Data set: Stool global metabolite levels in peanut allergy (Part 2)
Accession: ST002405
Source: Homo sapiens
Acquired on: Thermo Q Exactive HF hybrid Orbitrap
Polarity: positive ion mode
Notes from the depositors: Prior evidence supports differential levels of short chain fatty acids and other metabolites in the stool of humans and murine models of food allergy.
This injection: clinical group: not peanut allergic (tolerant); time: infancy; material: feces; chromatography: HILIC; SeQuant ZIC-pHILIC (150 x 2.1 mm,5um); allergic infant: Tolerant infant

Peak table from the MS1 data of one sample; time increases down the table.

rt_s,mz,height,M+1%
216,244.154,3.9e5,-
216,366.146,3.2e5,-
216,204.069,3.0e5,-
216,192.123,2.9e5,-
216,393.225,2.8e5,-
216,294.126,2.5e5,-
216,315.117,2.4e5,-
216,358.206,2.2e5,-
216,302.159,2.1e5,-
216,211.133,1.9e5,-
216,195.088,1.6e5,-
216,367.010,1.2e5,-
216,177.055,1.1e5,-
216,107.873,9.9e4,-
216,632.398,9.5e4,-
216,274.183,9.1e4,-
218,287.056,5.5e5,21
218,281.098,2.5e5,-
218,230.158,2.2e5,-
218,418.202,2.1e5,-
218,222.096,1.7e5,-
218,226.107,1.6e5,-
218,176.158,1.3e5,-
218,367.014,1.2e5,-
218,243.064,1.2e5,-
218,261.146,1.1e5,-
218,243.201,1.1e5,-
218,305.182,9.2e4,-
219,153.103,5.6e5,-
219,232.175,2.3e5,-
219,130.087,2.3e5,-
219,225.123,2.2e5,-
219,87.027,2.0e5,-
219,281.183,1.9e5,-
219,185.117,1.8e5,-
219,179.081,1.4e5,-
219,134.064,1.3e5,-
219,207.138,1.2e5,-
219,70.066,1.2e5,-
219,129.055,1.0e5,-
219,332.243,9.8e4,-
221,130.069,3.4e5,-
221,244.155,3.0e5,-
221,315.120,2.8e5,-
221,163.039,2.6e5,-
221,163.133,2.1e5,-
221,72.081,2.0e5,-
221,382.141,1.8e5,-
221,214.091,1.6e5,-
221,108.045,1.5e5,-
221,266.107,1.4e5,-
221,262.127,1.2e5,-
221,175.522,1.0e5,-
221,354.144,1.0e5,-
221,476.310,9.5e4,-
222,152.128,4.6e5,-
222,292.173,3.7e5,46
222,357.149,2.4e5,-
222,203.128,2.2e5,-
222,126.092,2.1e5,-
222,301.164,2.0e5,-
222,311.055,1.9e5,-
222,285.134,1.8e5,-
222,182.037,1.6e5,-
222,315.128,1.6e5,-
222,146.060,1.5e5,-
222,175.990,1.3e5,-
222,196.097,1.2e5,-
222,362.197,1.2e5,-
222,102.055,1.1e5,-
222,226.053,1.1e5,-
222,275.139,1.1e5,-
222,249.126,1.0e5,-
222,304.164,9.6e4,-
222,295.129,9.5e4,-
222,229.098,9.1e4,-
222,193.049,8.7e4,-
224,263.140,6.2e5,-
224,222.079,3.5e5,-
224,224.149,3.4e5,-
224,357.146,3.3e5,31
224,115.095,2.8e5,-
224,156.102,2.2e5,-
224,231.114,2.0e5,-
224,158.082,1.8e5,-
224,175.520,1.8e5,-
224,176.631,1.6e5,-
224,210.076,1.6e5,-
224,90.056,1.5e5,-
224,176.051,1.4e5,-
224,74.061,1.3e5,-
224,137.071,1.2e5,-
224,221.170,9.8e4,-
224,184.145,9.6e4,-
226,171.113,6.4e5,-
226,261.124,5.6e5,17
226,261.122,4.9e5,19
226,142.087,4.9e5,7
226,242.085,3.8e5,-
226,280.176,2.7e5,-
